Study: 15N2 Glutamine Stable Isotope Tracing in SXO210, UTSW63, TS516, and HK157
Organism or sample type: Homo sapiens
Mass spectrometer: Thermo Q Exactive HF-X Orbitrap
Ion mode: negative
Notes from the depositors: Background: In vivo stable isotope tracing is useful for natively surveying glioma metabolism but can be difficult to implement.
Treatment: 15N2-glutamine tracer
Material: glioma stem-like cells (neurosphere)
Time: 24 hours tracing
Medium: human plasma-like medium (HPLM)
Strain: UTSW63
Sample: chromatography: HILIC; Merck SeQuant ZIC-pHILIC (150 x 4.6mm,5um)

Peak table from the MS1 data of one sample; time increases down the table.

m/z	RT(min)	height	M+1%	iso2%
109.004	9.05	5.5e5	-	-
160.025	9.05	4.8e5	-	-
129.019	9.05	3.0e5	-	-
209.934	9.05	8.5e4	-	-
197.958	9.05	3.5e4	-	-
210.931	9.07	3.9e5	-	-
316.879	9.07	2.9e4	-	-
115.015	9.07	2.6e4	-	-
96.977	9.09	6.7e4	-	-
168.949	9.09	4.3e4	-	-
101.042	9.09	3.5e4	-	-
112.040	9.09	3.2e4	-	-
259.022	9.11	5.5e5	8	-
426.022	9.11	5.1e4	-	-
341.025	9.11	5.0e4	-	-
270.935	9.11	3.1e4	-	-
522.886	9.11	2.7e4	-	-
116.035	9.13	2.2e5	-	-
340.924	9.13	1.7e5	-	-
259.920	9.13	6.6e4	-	-
140.986	9.13	5.8e4	-	-
456.857	9.15	4.6e4	-	-
238.910	9.15	4.0e4	-	-
73.031	9.15	3.5e4	-	-
124.999	9.17	5.3e5	-	-
362.906	9.17	5.8e4	-	-
114.056	9.17	3.8e4	-	-
209.012	9.17	2.9e4	-	-
222.937	9.17	2.7e4	-	-
113.035	9.17	2.7e4	-	-
435.119	9.19	8.2e4	-	-
350.102	9.19	4.6e4	-	-
194.940	9.19	2.9e4	-	-
119.947	9.19	2.7e4	-	-
212.079	9.21	3.6e4	-	-
88.048	9.21	3.6e4	-	-
341.923	9.21	3.4e4	-	-
177.919	9.21	3.3e4	-	-
107.926	9.21	3.2e4	-	-
198.962	9.21	3.2e4	-	-
303.003	9.23	1.3e5	-	-
356.898	9.23	6.9e4	-	-
225.018	9.23	6.0e4	-	-
366.986	9.23	4.9e4	-	-
225.007	9.23	2.9e4	-	-
380.905	9.27	4.0e4	-	-
276.987	9.27	3.7e4	-	-
154.966	9.27	3.6e4	-	-
143.021	9.27	3.3e4	-	-
299.028	9.27	2.9e4	-	-
305.037	9.27	2.7e4	-	-
425.080	9.29	1.4e5	-	-
114.936	9.29	1.4e5	-	-
118.004	9.29	4.4e4	-	-
260.918	9.29	4.0e4	-	-
538.860	9.29	3.8e4	-	-
140.917	9.29	3.4e4	-	-
447.062	9.29	3.3e4	-	-
289.033	9.31	6.2e4	-	-
166.996	9.31	5.6e4	-	-
283.055	9.31	5.5e4	-	-
106.918	9.31	3.9e4	-	-
248.999	9.31	3.2e4	-	-
197.011	9.31	2.7e4	-	-
109.004	9.33	5.1e5	-	-
335.047	9.33	1.0e5	-	-
418.901	9.33	5.0e4	-	-
103.003	9.35	2.5e5	-	-
205.052	9.35	3.9e4	-	-
282.957	9.36	3.6e4	-	-
125.001	9.36	3.5e4	-	-
358.880	9.36	3.3e4	-	-
72.009	9.36	3.2e4	-	-
132.946	9.36	3.2e4	-	-
93.009	9.36	3.0e4	-	-
141.020	9.36	3.0e4	-	-
368.976	9.36	2.8e4	-	-
154.026	9.38	8.2e4	-	-
378.880	9.38	3.8e4	-	-
159.015	9.38	3.7e4	-	-
99.045	9.38	2.9e4	-	-
168.994	9.38	2.8e4	-	-
220.936	9.38	2.7e4	-	-
144.066	9.40	2.9e4	-	-
92.928	9.40	2.7e4	-	-
133.042	9.44	1.2e5	-	-
71.014	9.44	9.8e4	-	-
133.017	9.44	4.6e4	-	-
326.909	9.44	3.8e4	-	-
160.010	9.44	2.8e4	-	-
153.017	9.44	2.7e4	-	-
236.988	9.46	2.8e5	-	-
314.965	9.46	9.7e4	-	-
178.972	9.46	9.0e4	-	-
235.991	9.46	6.3e4	-	-
96.977	9.46	6.1e4	-	-
187.986	9.46	5.7e4	-	-
174.947	9.46	5.5e4	-	-
110.036	9.46	5.4e4	-	-
609.012	9.46	4.7e4	-	-
169.031	9.46	3.9e4	-	-
159.030	9.46	3.0e4	-	-
587.030	9.48	1.5e5	-	-
114.936	9.48	1.2e5	-	-
241.012	9.48	1.0e5	-	-
160.976	9.48	6.7e4	-	-
155.037	9.48	4.1e4	-	-
316.879	9.48	2.9e4	-	-
213.186	9.48	2.8e4	-	-
210.008	9.50	3.1e5	-	-
566.045	9.50	9.3e4	27	-
603.003	9.50	7.5e4	-	-
119.011	9.50	5.7e4	-	-
624.986	9.50	4.2e4	-	-
211.965	9.50	4.0e4	-	-
236.861	9.50	3.0e4	-	-
305.023	9.50	2.7e4	-	-
259.022	9.52	1.5e5	-	-
199.969	9.52	1.4e5	-	-
270.942	9.52	4.7e4	-	-
158.126	9.52	2.6e4	-	-
229.048	9.54	2.1e5	-	-
339.927	9.54	5.1e4	-	-
193.027	9.54	3.6e4	-	-
121.039	9.54	2.7e4	-	-
232.924	9.56	4.8e5	-	-
76.970	9.56	2.7e5	-	-
286.912	9.56	1.5e5	-	-
204.913	9.56	1.2e5	-	-
288.909	9.56	7.4e4	-	-
176.983	9.56	6.0e4	-	-
287.911	9.56	4.0e4	-	-
298.931	9.56	3.8e4	-	-
342.882	9.56	3.2e4	-	-
352.945	9.56	2.8e4	-	-
194.997	9.56	2.8e4	-	-
141.048	9.58	6.0e4	-	-
119.059	9.58	5.6e4	-	-
318.864	9.58	3.0e4	-	-
314.928	9.60	3.6e4	-	-
302.939	9.60	2.8e4	-	-
302.890	9.62	8.4e4	-	-
276.085	9.62	5.2e4	-	-
280.903	9.62	3.8e4	-	-
182.964	9.62	2.6e4	-	-
99.006	9.64	5.3e5	-	-
275.088	9.64	1.1e5	-	-
318.921	9.64	7.4e4	-	-
172.915	9.64	4.9e4	-	-
112.040	9.64	3.2e4	-	-
166.054	9.66	4.0e5	-	-
89.043	9.66	3.0e4	-	-
374.920	9.66	2.8e4	-	-
101.079	9.68	4.4e4	-	-
178.934	9.68	4.1e4	-	-
72.993	9.70	2.1e5	-	-
116.972	9.70	2.0e5	-	-
118.969	9.70	6.3e4	-	-
98.949	9.70	2.8e4	-	-
236.918	9.72	1.2e5	-	-
180.952	9.72	6.9e4	-	-
199.134	9.72	2.9e4	-	-
278.986	9.72	2.8e4	-	-
302.947	9.74	1.0e5	-	-
222.936	9.74	3.1e4	-	-
152.986	9.76	1.2e5	-	-
175.036	9.76	6.7e4	-	-
119.037	9.76	3.5e4	-	-
655.109	9.78	3.7e4	-	-
182.997	9.78	3.7e4	-	-
141.020	9.78	2.9e4	-	-
338.066	9.80	7.5e4	-	-
633.126	9.80	6.6e4	-	-
211.931	9.80	4.0e4	-	-
185.082	9.80	3.3e4	-	-
671.082	9.80	3.2e4	-	-
611.144	9.82	2.7e5	33	12
305.068	9.82	1.3e5	48	-
649.101	9.82	3.1e4	-	-
396.865	9.82	2.7e4	-	-
426.022	9.84	7.3e4	-	-
169.031	9.84	4.3e4	-	-
173.001	9.84	3.3e4	-	-
360.010	9.84	3.0e4	-	-
505.988	9.85	3.9e5	-	-
527.970	9.85	1.0e5	-	-
506.985	9.85	5.7e4	-	-
527.957	9.85	4.9e4	-	-
549.952	9.85	4.5e4	-	-
543.944	9.85	4.3e4	-	-
141.020	9.85	3.5e4	-	-
609.961	9.85	3.3e4	-	-
620.020	9.85	2.8e4	-	-
693.064	9.85	2.8e4	-	-
225.007	9.85	2.8e4	-	-
114.936	9.87	1.4e5	-	-
293.485	9.87	1.0e5	-	-
196.901	9.87	3.8e4	-	-
200.986	9.87	3.7e4	-	-
157.062	9.87	3.6e4	-	-
549.940	9.87	3.5e4	-	-
212.928	9.87	3.2e4	-	-
263.475	9.89	2.1e5	-	-
587.979	9.89	1.4e5	22	22
264.474	9.89	4.1e4	-	-
565.926	9.89	3.5e4	-	-
263.975	9.89	3.0e4	-	-
94.998	9.91	4.1e4	-	-
384.951	9.91	4.0e4	-	-
400.924	9.91	3.2e4	-	-
106.918	9.91	3.1e4	-	-
241.980	9.93	9.1e4	-	-
368.976	9.93	2.8e4	-	-
138.987	9.93	2.7e4	-	-
144.975	9.95	7.2e4	-	-
440.883	9.95	5.1e4	-	-
110.940	9.95	4.8e4	-	-
236.023	9.95	4.5e4	-	-
286.916	9.97	9.7e4	-	-
142.929	9.97	5.5e4	-	-
368.919	9.97	5.1e4	-	-
128.010	9.99	1.9e5	-	-
278.928	9.99	7.6e4	-	-
126.905	9.99	3.2e4	-	-
196.065	9.99	3.1e4	-	-
168.993	9.99	2.9e4	-	-
522.886	9.99	2.7e4	-	-
246.981	10.01	2.2e5	-	-
223.020	10.01	8.9e4	-	-
242.051	10.01	5.9e4	-	-
162.960	10.01	5.1e4	-	-
360.932	10.01	4.8e4	-	-
233.978	10.01	3.2e4	-	-
358.880	10.01	3.0e4	-	-
182.964	10.01	2.8e4	-	-
144.992	10.01	2.7e4	-	-
135.945	10.03	4.6e5	-	-
268.901	10.03	2.7e4	-	-
220.887	10.05	1.1e5	-	-
172.953	10.05	4.7e4	-	-
248.057	10.05	4.0e4	-	-
116.080	10.05	2.6e4	-	-
116.928	10.07	5.2e5	-	-
217.029	10.07	2.6e5	-	-
174.954	10.07	2.1e5	-	-
254.961	10.07	1.0e5	-	-
160.949	10.07	6.5e4	-	-
146.966	10.07	5.0e4	-	-
93.009	10.07	3.6e4	-	-
90.010	10.07	2.8e4	-	-
174.962	10.09	5.4e4	-	-
251.032	10.09	3.4e4	-	-
345.015	10.09	2.7e4	-	-
232.979	10.11	2.7e5	-	-
235.953	10.11	2.0e5	-	-
292.946	10.11	4.7e4	-	-
154.950	10.11	3.3e4	-	-
74.962	10.11	3.3e4	-	-
244.905	10.11	3.2e4	-	-
99.045	10.11	3.0e4	-	-
260.879	10.11	2.7e4	-	-
139.015	10.13	3.5e4	-	-
225.007	10.13	2.6e4	-	-
100.985	10.15	1.5e5	-	-
344.958	10.15	9.2e4	-	-
276.943	10.15	3.7e4	-	-
199.134	10.15	2.9e4	-	-
121.039	10.15	2.8e4	-	-
313.931	10.17	8.6e4	-	-
234.921	10.17	5.2e4	-	-
170.991	10.17	4.5e4	-	-
153.017	10.17	3.0e4	-	-
202.907	10.17	2.7e4	-	-
182.988	10.19	3.1e4	-	-
374.920	10.19	2.9e4	-	-
426.961	10.19	2.8e4	-	-
181.000	10.21	1.1e5	-	-
445.024	10.21	5.6e4	-	-
213.186	10.21	3.3e4	-	-
347.047	10.23	1.6e5	-	-
149.009	10.23	1.0e5	-	-
140.985	10.23	6.4e4	-	-
73.018	10.23	4.1e4	-	-
378.995	10.23	3.9e4	-	-
116.928	10.25	5.2e5	-	-
325.065	10.25	4.6e5	14	-
341.039	10.25	2.2e5	13	-
363.021	10.25	1.4e5	-	-
326.062	10.25	8.9e4	-	-
429.050	10.25	5.4e4	-	-
364.018	10.25	3.8e4	-	-
342.036	10.25	3.7e4	-	-
348.044	10.25	3.6e4	-	-
141.019	10.27	1.5e5	-	-
158.009	10.27	8.1e4	-	-
194.909	10.27	4.7e4	-	-
169.031	10.27	4.3e4	-	-
237.124	10.27	4.2e4	-	-
302.986	10.27	3.9e4	-	-
102.056	10.27	3.7e4	-	-
171.041	10.27	3.1e4	-	-
146.046	10.29	1.9e5	-	-
96.009	10.29	1.8e5	-	-
132.995	10.29	3.9e4	-	-
113.035	10.29	3.3e4	-	-
129.038	10.29	2.9e4	-	-
286.070	10.30	3.9e5	9	-
210.972	10.30	1.5e5	-	-
247.057	10.30	9.0e4	-	-
224.804	10.30	7.3e4	-	-
340.930	10.30	5.8e4	-	-
226.035	10.30	5.1e4	-	-
209.976	10.30	4.0e4	-	-
155.037	10.30	4.0e4	-	-
96.957	10.30	3.8e4	-	-
355.058	10.30	3.5e4	-	-
160.025	10.30	3.5e4	-	-
155.046	10.30	3.4e4	-	-
274.880	10.30	2.9e4	-	-
484.879	10.30	2.8e4	-	-
288.949	10.32	4.5e5	-	-
366.927	10.32	1.2e5	-	-
205.027	10.32	5.5e4	-	-
289.949	10.32	5.0e4	-	-
360.011	10.32	5.0e4	-	-
423.033	10.32	4.9e4	-	-
323.037	10.32	4.9e4	-	-
430.863	10.32	4.9e4	-	-
232.893	10.32	4.8e4	-	-
403.008	10.32	4.4e4	-	-
338.895	10.32	3.9e4	-	-
333.971	10.32	3.5e4	-	-
445.015	10.32	3.4e4	-	-
103.003	10.32	2.8e4	-	-
261.072	10.34	5.5e5	11	-
270.925	10.34	2.5e5	-	-
216.919	10.34	2.4e5	-	-
276.847	10.34	2.3e5	-	-
354.061	10.34	2.3e5	-	-
238.891	10.34	1.6e5	-	-
287.953	10.34	1.4e5	-	-
178.963	10.34	1.4e5	-	-
282.948	10.34	1.2e5	-	-
254.865	10.34	1.1e5	-	-
98.964	10.34	1.1e5	-	-
97.959	10.34	1.0e5	-	-
312.894	10.34	9.5e4	-	-
218.905	10.34	8.3e4	-	-
210.008	10.34	7.8e4	-	-
79.957	10.34	6.8e4	-	-
270.939	10.34	5.6e4	-	-
348.902	10.34	5.1e4	-	-
374.824	10.34	4.9e4	-	-
372.971	10.34	4.0e4	-	-
365.930	10.34	3.9e4	-	-
312.855	10.34	3.5e4	-	-
125.024	10.34	3.2e4	-	-
144.066	10.34	3.0e4	-	-
326.187	10.34	2.9e4	-	-
266.151	10.34	2.9e4	-	-
370.869	10.34	2.8e4	-	-
343.995	10.36	5.5e5	13	-
200.945	10.36	4.0e5	-	-
194.927	10.36	4.0e5	-	-
191.019	10.36	3.3e5	9	10
232.883	10.36	2.5e5	-	-
260.873	10.36	2.3e5	-	-
200.986	10.36	2.2e5	-	-
168.981	10.36	1.9e5	-	-
134.916	10.36	1.9e5	-	-
361.007	10.36	1.7e5	-	-
218.944	10.36	1.6e5	-	-
292.821	10.36	1.2e5	-	-
109.942	10.36	7.3e4	-	-
358.850	10.36	7.2e4	-	-
203.067	10.36	7.2e4	-	-
194.937	10.36	6.7e4	-	-
240.937	10.36	5.5e4	-	-
256.911	10.36	5.2e4	-	-
342.876	10.36	4.5e4	-	-
296.921	10.36	3.8e4	-	-
322.883	10.36	3.8e4	-	-
367.105	10.36	3.7e4	-	-
236.988	10.36	3.2e4	-	-
308.048	10.36	3.0e4	-	-
96.969	10.38	5.3e5	-	-
124.007	10.38	1.7e5	-	-
298.922	10.38	1.2e5	-	-
289.067	10.38	1.2e5	-	-
174.040	10.38	1.2e5	-	-
139.007	10.38	9.9e4	-	-
271.057	10.38	8.5e4	-	-
154.918	10.38	6.5e4	-	-
330.863	10.38	5.6e4	-	-
224.807	10.38	5.3e4	-	-
168.948	10.38	4.4e4	-	-
396.865	10.38	3.9e4	-	-
260.077	10.38	3.5e4	-	-
215.067	10.38	3.5e4	-	-
176.900	10.38	3.2e4	-	-
